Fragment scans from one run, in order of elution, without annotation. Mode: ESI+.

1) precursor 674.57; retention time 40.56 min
149.0233   8926, 150.0266   829, 167.0339   806
284.2945   10000, 285.2978   2148

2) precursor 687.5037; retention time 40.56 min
211.9761   634, 233.1746   4048, 245.2260   1957
263.2366   1852, 280.2634   657, 285.0098   893
291.2164   681, 298.2743   1036, 298.3096   10000
299.0610   943, 299.2569   1362, 299.3124   1622
355.0697   1171, 359.0280   2050, 360.0280   1353
361.0260   1052, 416.1463   1158, 429.2322   627
462.1883   649, 465.2416   837, 679.4651   620
685.4853   9082

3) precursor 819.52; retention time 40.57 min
193.9662   8242, 211.9766   10000, 226.0078   2111
242.0023   4155, 262.1009   2310, 269.9970   2349
285.9919   3555, 288.0799   2815, 301.1405   1862
306.0905   4573, 307.0970   1780, 319.0107   3855
323.0938   5317, 324.1005   5200, 329.1767   2539
338.1329   3364, 344.9899   3052, 418.2166   2471
427.2442   3438, 429.2610   8564, 430.2645   2385
569.2419   1810

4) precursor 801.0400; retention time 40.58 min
167.0338   10000, 168.0373   1525, 301.1399   415
413.2639   1823

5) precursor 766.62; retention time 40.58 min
167.0338   10000, 168.0373   776, 171.1378   1141
175.1329   1168, 185.0804   522, 199.1691   2654
227.2003   3193, 233.1743   479, 255.2317   1381
279.1588   501, 341.3039   439, 393.2969   2937
394.3007   3025, 395.3022   643

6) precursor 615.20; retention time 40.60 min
149.0232   8105, 238.9632   2932, 249.0415   2861
263.0573   4568, 289.0882   3657, 291.0884   2974
301.0000   3374, 307.0992   6597, 316.0132   2976
317.0097   5840, 319.0113   10000, 321.0066   3533
324.9786   5552, 326.9792   3459, 337.0208   3574
341.9931   4695, 342.9896   8086, 344.9898   7725
346.9838   4561, 351.0882   6406, 437.1046   4954
457.1145   3953

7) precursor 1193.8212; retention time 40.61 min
149.0233   5137, 150.0267   1656, 151.0282   424
167.0339   515, 171.0053   764, 189.0158   1277
301.1406   4331, 302.1436   671, 357.2074   422
413.2657   10000, 414.2691   2211

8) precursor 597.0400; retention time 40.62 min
149.0233   10000, 150.0266   901, 167.0338   683
187.0239   453, 211.9767   492, 307.0979   473
311.0397   552, 329.0500   1089, 339.1975   1379
342.9909   589, 344.9887   427, 355.0300   507
357.2080   5830, 358.2114   1418, 375.2190   1987
441.1746   580, 467.1541   440, 505.2244   1497
506.2273   489

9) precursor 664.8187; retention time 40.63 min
149.0233   4585, 150.0268   426, 157.1223   1317
167.0343   432, 167.0555   458, 171.1379   7266
172.1412   1025, 175.1329   2986, 199.1692   6655
200.1725   1183, 225.0428   525, 227.2004   7563
228.2038   1454, 233.1744   1118, 255.2316   10000
256.2350   2170, 274.2738   587, 285.0093   765
359.0280   2893, 383.8854   720, 495.2661   546
547.4005   685

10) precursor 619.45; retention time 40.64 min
149.0234   3511, 175.1329   2201, 193.9659   5054
199.1691   8931, 200.1726   1076, 209.9812   1128
211.9766   7651, 227.2003   10000, 228.2038   1554
242.0023   2605, 244.0169   1086, 269.9962   1331
278.0954   1155, 285.9903   1647, 288.0789   1494
305.0825   1144, 306.0913   1759, 323.0938   3252
324.1015   2417, 338.1323   2805, 366.1277   1096
418.2119   1240

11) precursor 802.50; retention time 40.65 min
167.0339   1104, 189.0157   466, 301.1407   2737
413.2659   10000, 414.2690   2037

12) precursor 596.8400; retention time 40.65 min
149.0233   10000, 150.0268   935, 167.0337   681
175.1330   552, 211.9763   426, 311.0396   677
319.0107   470, 329.0494   1138, 339.1968   1302
342.9897   569, 344.9905   453, 355.0289   442
357.2081   5259, 358.2112   1439, 375.2190   1978
376.2223   550, 441.1756   855, 467.1532   450
505.2238   1271

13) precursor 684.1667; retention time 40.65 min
149.0233   10000, 157.1224   1093, 167.0340   886
175.1329   2729, 225.0428   722, 227.2003   858
233.1747   1027, 254.8885   690, 256.9455   906
285.0093   989, 299.0614   734, 328.9032   1217
355.0686   694, 355.8899   961, 356.8982   1543
359.0280   2515, 360.0281   729, 372.8935   3538
373.8973   778, 382.8780   2299, 383.8849   2404
502.8982   1020

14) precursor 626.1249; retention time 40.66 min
149.0233   10000, 150.0264   966, 157.1225   1293
167.0340   1127, 175.1329   2625, 193.9660   908
211.9765   1459, 223.0633   595, 227.2004   3442
233.1746   692, 236.8777   491, 249.9564   2201
252.8721   712, 254.8878   573, 266.9575   684
285.0087   1093, 299.0609   785, 307.0981   499
323.0928   438, 355.0694   1512, 359.0276   880
383.8845   1370

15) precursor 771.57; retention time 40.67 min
175.1329   686, 189.0158   473, 199.1692   500
227.2003   578, 301.1407   2864, 302.1443   420
311.2937   560, 413.2659   10000, 414.2692   3010

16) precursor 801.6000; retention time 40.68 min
167.0338   4282, 168.0371   926, 301.1405   2173
413.2659   10000

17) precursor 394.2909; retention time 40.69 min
57.0707   1088, 71.0863   1510, 72.0896   402
149.0233   10000, 150.0267   5547, 151.0281   683

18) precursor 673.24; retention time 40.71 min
149.0233   6587, 150.0266   446, 167.0338   597
284.2945   10000, 285.2976   1317

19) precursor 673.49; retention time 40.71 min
149.0233   8257, 150.0266   564, 167.0339   806
284.2945   10000, 285.2977   1432

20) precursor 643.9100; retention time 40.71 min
149.0234   1802, 165.9711   1880, 175.1330   1196
193.9661   7788, 211.9766   10000, 212.9805   1188
226.0079   1146, 242.0022   2651, 244.0182   1119
246.0337   970, 255.9625   1133, 262.1008   1199
269.9968   2168, 285.9916   2023, 288.0081   1423
288.0801   2117, 305.0825   1000, 306.0905   2700
323.0932   2854, 324.1006   3218, 338.1319   2098
382.1230   961

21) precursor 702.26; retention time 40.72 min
199.0756   701, 223.0633   716, 225.0427   506
227.2005   931, 233.1745   2859, 285.0087   1364
299.0609   1575, 309.2271   485, 310.3099   10000
311.3141   2954, 312.3256   9497, 313.3290   2131
328.1804   1136, 329.1775   1954, 347.1873   559
355.0691   2335, 356.0705   819, 359.0284   2017
360.0292   625, 413.2666   703, 447.2904   484
563.3759   509

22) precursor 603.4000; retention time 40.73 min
149.0234   4138, 175.1329   2612, 217.9982   4272
218.9953   1713, 222.9910   1626, 241.0018   2269
306.1018   1240, 307.0999   1400, 316.0131   1599
317.0108   1417, 319.0110   2467, 322.0246   1185
330.1232   4392, 331.1219   2095, 335.1161   4575
341.9932   2720, 342.9904   1959, 344.9904   2070
348.1335   1407, 353.1269   10000, 371.0072   1423
483.1323   1703

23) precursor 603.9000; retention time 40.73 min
149.0234   5615, 175.1331   2108, 217.9984   3152
218.9948   2563, 222.9908   1481, 241.0016   1669
263.0579   1531, 307.0992   2179, 317.0108   2067
319.0105   2866, 324.9799   1332, 330.1234   3416
331.1211   3020, 335.1160   4131, 341.9922   1991
342.9906   2915, 344.9903   2330, 351.0902   1465
353.1268   10000, 371.0077   1327, 437.1037   1655
483.1298   1514

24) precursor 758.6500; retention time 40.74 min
157.1219   3462, 167.0331   1016, 175.1329   10000
184.0732   856, 212.0494   978, 226.0649   2556
227.2000   1935, 233.1744   5601, 240.0802   2620
241.1797   7144, 254.0964   2239, 259.1900   5142
268.1113   2017, 299.0603   1055, 308.1402   4507
310.1583   5830, 311.1656   1033, 329.1759   6138
341.3044   1055, 347.1880   3792, 357.2070   2092
359.0267   1076

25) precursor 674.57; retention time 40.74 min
149.0233   8643, 150.0267   790, 167.0339   800
284.2944   10000, 285.2978   2050

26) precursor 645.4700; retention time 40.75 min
149.0233   3513, 157.1223   906, 165.9712   1505
175.1329   2164, 183.9819   867, 193.9661   5806
211.9766   10000, 212.9803   1664, 226.0080   984
242.0022   2510, 244.0180   1154, 255.9621   955
262.1013   927, 269.9966   1736, 285.9919   1680
288.0082   1068, 288.0801   1833, 305.0823   885
306.0905   2323, 323.0934   2288, 324.1004   2898
338.1320   1232

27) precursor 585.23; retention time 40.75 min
129.0547   1010, 133.0860   615, 149.0233   10000
150.0261   845, 157.1222   2520, 167.0339   723
175.1329   6030, 217.9980   1478, 218.9950   1168
227.2004   6846, 228.2037   1087, 233.1747   1544
329.1763   1030, 330.1227   1903, 331.1211   1160
339.1972   1025, 342.9898   764, 347.1877   777
357.2082   3889, 358.2108   605, 375.2190   1462
493.2724   667

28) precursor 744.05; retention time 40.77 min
157.1223   4407, 159.1381   1113, 167.0337   1166
175.1329   10000, 176.1364   1223, 211.9764   792
227.2002   1238, 233.1746   4170, 291.2148   931
299.0612   1331, 300.0614   763, 301.1411   1494
310.1584   1175, 311.2943   3025, 329.1771   1466
359.0268   812, 413.2658   6030, 414.2693   1791
563.3769   793, 621.4199   742, 679.4583   842
737.5020   810

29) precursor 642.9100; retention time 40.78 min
149.0234   1770, 165.9712   1761, 193.9660   8213
211.9766   10000, 212.9805   1251, 226.0077   1248
242.0027   2668, 244.0186   950, 255.9624   1366
262.1015   1381, 269.9966   2319, 284.2942   2120
285.9918   2028, 288.0087   1144, 288.0800   2260
305.0814   936, 306.0905   3142, 323.0936   3228
324.1006   3765, 338.1319   2173, 382.1216   1174
418.2164   940

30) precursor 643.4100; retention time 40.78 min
149.0233   2864, 157.1224   963, 165.9709   1307
175.1332   1912, 193.9661   7505, 193.9920   1017
211.9765   10000, 212.9804   1236, 226.0084   1284
242.0017   2339, 262.1002   1057, 269.9966   2449
284.2945   3269, 285.9914   2076, 288.0085   1213
288.0797   2000, 306.0910   2864, 307.0966   1016
323.0938   3025, 324.1008   3154, 338.1319   2328
641.4589   5112

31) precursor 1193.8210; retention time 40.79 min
149.0234   5361, 150.0267   1499, 167.0339   626
171.0052   934, 189.0157   1268, 301.1407   4441
302.1436   682, 413.2659   10000, 414.2692   2328

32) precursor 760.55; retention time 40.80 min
157.1222   3113, 175.1328   10000, 176.1362   1304
227.2001   1843, 233.1744   5649, 241.1796   1525
254.0957   902, 259.1892   1188, 291.2161   1122
308.1419   1144, 310.1590   1793, 311.1642   1066
329.1771   2678, 341.3038   1914, 347.1894   1019
354.3357   2415, 356.2133   1188, 357.2083   1907
493.2755   964, 563.3775   991, 621.4158   1141
737.5026   1470

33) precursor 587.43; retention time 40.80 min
149.0233   9316, 157.1222   3662, 175.1329   10000
202.9852   1235, 217.9982   3162, 218.9953   2373
222.9904   1427, 227.2003   2256, 228.2045   1492
233.1746   2983, 241.0021   1447, 317.1808   2102
330.1232   3364, 331.1202   1873, 335.1158   3115
339.1962   1678, 353.1269   7749, 357.2084   5991
358.2103   1438, 371.0055   1296, 375.2182   2178
441.1766   1245

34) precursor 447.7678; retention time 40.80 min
71.0863   10000, 72.0896   582, 73.0475   1211
91.0580   929, 105.0338   1644, 149.0233   3083
165.9714   805, 167.0553   712, 193.9657   2952
207.0652   970, 211.9762   4841, 212.9805   643
226.0081   659, 242.0020   1132, 269.9966   787
285.9916   562, 288.0794   558, 323.0940   651
338.1317   551, 359.0276   663, 417.1545   674
418.1574   555

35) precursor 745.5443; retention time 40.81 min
227.1998   1862, 233.1745   10000, 234.1776   1077
241.1793   1282, 251.1852   1099, 259.1899   1316
291.2163   2754, 299.0611   1000, 301.1399   1713
309.2271   1321, 310.1580   1409, 312.2959   928
322.1578   1086, 329.1775   1049, 341.3037   1769
357.2068   1305, 359.0268   1326, 413.2664   7104
414.2704   3247, 416.1479   1779, 457.2626   1108
737.5031   1246

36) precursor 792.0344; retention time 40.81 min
149.0233   10000, 150.0266   953, 167.0338   819
263.0574   474, 307.0978   400, 319.0109   1083
339.1973   1483, 342.9896   454, 344.9895   981
357.2081   5513, 358.2112   1398, 375.2185   1868
376.2214   406, 505.2240   1758, 506.2272   621

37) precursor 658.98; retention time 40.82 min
193.9662   2311, 211.9763   2842, 227.2004   6592
228.2033   1848, 233.1743   10000, 235.9770   2649
251.1847   1958, 271.9435   2932, 284.2944   4165
307.0995   1951, 307.2624   1874, 309.2263   1738
315.9314   1642, 317.0094   2249, 341.3042   2118
342.9901   2262, 351.0875   2311, 359.0271   1677
447.2909   1824, 505.3323   2250, 563.3756   2147
621.4160   2170

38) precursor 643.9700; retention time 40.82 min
149.0233   1863, 165.9711   1555, 175.1326   1349
193.9660   7310, 211.9764   10000, 212.9800   1223
226.0080   1173, 242.0022   2479, 244.0179   946
255.9658   994, 262.1008   1296, 269.9962   1932
284.2943   1664, 285.9912   1593, 288.0083   1241
288.0799   1954, 306.0903   2585, 323.0936   3013
324.1006   3276, 338.1322   1901, 641.4602   1154
642.4617   948

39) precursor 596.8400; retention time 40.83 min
149.0233   10000, 150.0269   842, 167.0339   665
307.0989   435, 317.0108   463, 319.0118   532
329.0511   550, 339.1972   1687, 341.9933   468
342.9883   634, 351.0891   436, 357.2080   6211
358.2110   1423, 375.2186   1975, 376.2227   484
441.1737   519, 505.2241   1470, 506.2255   528

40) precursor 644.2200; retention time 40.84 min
149.0233   2827, 165.9710   1675, 175.1329   1589
193.9660   7056, 194.9693   972, 211.9766   10000
212.9799   1096, 226.0078   1191, 242.0019   1915
244.0181   1023, 262.1007   1305, 269.9972   2252
284.2945   2030, 285.9924   1516, 288.0085   898
288.0798   1866, 306.0898   2362, 307.0946   897
323.0938   2871, 324.1008   3049, 338.1328   1892
642.4642   880

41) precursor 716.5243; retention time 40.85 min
227.2004   561, 233.1745   765, 267.2681   1345
285.2784   1097, 341.3047   10000, 342.3081   2041

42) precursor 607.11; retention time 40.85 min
133.0860   1698, 149.0235   8105, 157.1224   3354
171.1382   2859, 175.1328   6787, 217.1048   1959
222.9913   1979, 227.0130   4077, 227.2007   4438
229.0087   9370, 233.1744   2056, 241.0013   2593
266.9592   2151, 319.0118   1626, 321.0067   1184
335.1165   4470, 344.9918   1957, 353.1270   10000
354.1290   1985, 357.0192   1409, 359.0146   2627
371.0069   1272

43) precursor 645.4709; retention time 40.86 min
149.0233   5654, 157.1224   1533, 165.9709   1543
175.1328   3625, 193.9661   6777, 194.9697   1469
211.9765   10000, 212.9795   1844, 226.0081   1320
242.0022   2148, 243.0054   1093, 262.1005   1189
269.9969   1991, 285.9916   1477, 288.0073   988
288.0803   1727, 306.0894   2136, 307.0951   1155
323.0942   2396, 324.1003   2847, 325.1037   1046
338.1321   1444

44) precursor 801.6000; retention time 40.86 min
167.0339   5190, 168.0371   1344, 301.1406   2549
357.2088   1562, 358.2078   412, 413.2660   10000

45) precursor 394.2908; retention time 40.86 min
57.0708   1105, 71.0863   1399, 149.0234   10000
150.0267   5459, 151.0281   707

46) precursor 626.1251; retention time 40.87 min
149.0234   10000, 150.0267   847, 157.1222   1166
167.0343   977, 175.1329   2451, 193.9656   589
211.9773   729, 223.0634   529, 225.0432   436
227.2004   3347, 233.1753   717, 249.9570   1825
252.8721   638, 266.9585   481, 285.0086   1003
299.0615   934, 355.0700   1589, 359.0272   597
383.8838   980

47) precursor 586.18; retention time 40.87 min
129.0547   1669, 149.0233   10000, 150.0267   1073
157.1224   2234, 175.1328   5376, 217.9985   1995
218.9949   3264, 227.2003   4988, 233.1745   1453
323.0212   1181, 330.1232   2404, 331.1204   3479
339.1965   1642, 349.0013   1157, 349.1304   886
357.2079   7285, 358.2116   1214, 375.2190   2576
427.2447   897, 485.2548   1002, 505.2231   1119
584.4805   1957

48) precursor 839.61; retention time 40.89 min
175.1330   711, 193.9661   523, 199.1693   8662
200.1727   1099, 211.9766   681, 227.2005   10000
228.2038   1484, 255.2318   786, 255.9337   419
256.9301   901, 258.9288   583, 339.1972   482
341.3049   562, 357.2084   1741, 358.2115   402
375.2188   422, 413.2655   451, 505.2246   787

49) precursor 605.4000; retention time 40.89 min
149.0233   4785, 157.1223   1705, 175.1328   3291
217.1047   1429, 217.9982   2070, 222.9911   1968
227.0137   1494, 233.1747   1290, 241.0019   2372
306.1016   1030, 307.0977   961, 319.0107   1183
330.1223   1754, 331.1215   1041, 335.1164   4871
341.9932   1553, 342.9908   1625, 344.9889   1229
353.1268   10000, 354.1298   1985, 371.0083   1434
483.1308   1422

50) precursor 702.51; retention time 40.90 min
149.0234   10000, 150.0267   1169, 167.0340   847
310.3103   812, 312.3257   2017, 313.3289   401

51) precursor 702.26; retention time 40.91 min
149.0234   10000, 150.0266   1057, 167.0340   886
175.1329   426, 310.3102   1032, 312.3257   2510
313.3290   573

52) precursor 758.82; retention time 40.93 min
157.1223   3403, 175.1328   10000, 227.2005   1738
233.1745   4773, 241.1795   2568, 259.1903   1831
291.2156   1486, 310.1594   1467, 329.1758   1671
338.1947   2502, 339.1967   1493, 341.3045   4561
356.2108   4907, 357.2088   5488, 374.2214   1470
375.2192   1985, 412.2370   2441, 413.2289   1205
505.3348   1329, 563.3753   1243, 621.4167   1282
679.4615   1667

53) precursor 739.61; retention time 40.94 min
157.1223   423, 167.0338   876, 175.1328   1242
233.1748   571, 381.2971   10000, 382.3004   2411

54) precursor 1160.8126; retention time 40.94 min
105.0338   432, 149.0233   2915, 150.0266   405
211.9762   461, 301.1405   820, 337.1791   452
338.1890   446, 339.1971   2285, 340.2007   444
341.3048   811, 357.2082   10000, 358.2112   2069
375.2188   3450, 376.2223   576, 413.2663   1758
505.2245   975

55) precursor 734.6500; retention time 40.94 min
157.1221   435, 175.1328   1062, 233.1744   425
267.2678   2216, 268.2710   463, 285.2783   862
341.3044   10000, 342.3078   2539

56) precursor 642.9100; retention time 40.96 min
149.0232   2118, 165.9711   1410, 175.1328   1514
193.9661   6880, 193.9919   975, 211.9765   10000
212.9806   964, 226.0079   1038, 242.0023   2488
255.9624   1111, 262.1012   1155, 269.9968   1903
284.2944   5796, 285.2980   1232, 285.9918   1956
288.0083   994, 288.0800   1617, 306.0907   2410
323.0933   2646, 324.1008   3088, 338.1328   1611
382.1222   984

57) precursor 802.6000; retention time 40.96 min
167.0339   682, 189.0157   572, 301.1406   3125
302.1445   454, 357.2081   570, 413.2657   10000
414.2690   2052

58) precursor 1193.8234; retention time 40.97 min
149.0233   4905, 150.0267   1509, 151.0284   407
167.0339   631, 171.0052   965, 189.0158   1281
301.1407   4709, 302.1440   692, 413.2658   10000
414.2691   2466

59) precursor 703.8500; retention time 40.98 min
149.0233   10000, 150.0266   2488, 157.1224   486
167.0338   776, 175.1328   1226, 233.1744   423
285.0091   573, 299.0616   665, 310.3104   533
311.3133   700, 312.3255   7007, 313.3288   1899
355.0693   578, 359.0280   741

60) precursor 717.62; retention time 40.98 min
149.0233   1356, 267.2679   1140, 285.2785   1146
341.3047   10000, 342.3079   2432

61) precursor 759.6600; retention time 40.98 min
157.1222   2810, 167.0338   2651, 175.1328   7930
233.1745   3320, 240.0808   1759, 241.1799   3884
259.1901   2756, 310.1573   2595, 329.1779   3364
338.1946   3516, 339.1965   2559, 341.3048   10000
342.3086   1700, 356.2109   5513, 357.2089   9858
358.2117   2407, 374.2212   2003, 375.2194   2786
401.2823   1686, 412.2365   2054, 413.2363   2133
505.2232   1777

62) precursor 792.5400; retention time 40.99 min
149.0234   10000, 150.0267   855, 167.0340   736
319.0106   1005, 339.1971   1565, 342.9904   454
344.9906   755, 357.2082   5718, 358.2117   1376
375.2190   1700, 457.1154   448, 505.2242   1641
506.2286   450

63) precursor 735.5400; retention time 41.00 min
175.1329   781, 267.2680   2206, 268.2713   491
285.2785   854, 341.3047   10000, 342.3079   2627

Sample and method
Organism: Theonella swinhoei
Instrument: Q Exactive
Material: whole sponge
Strain: yellow chemotype
Study: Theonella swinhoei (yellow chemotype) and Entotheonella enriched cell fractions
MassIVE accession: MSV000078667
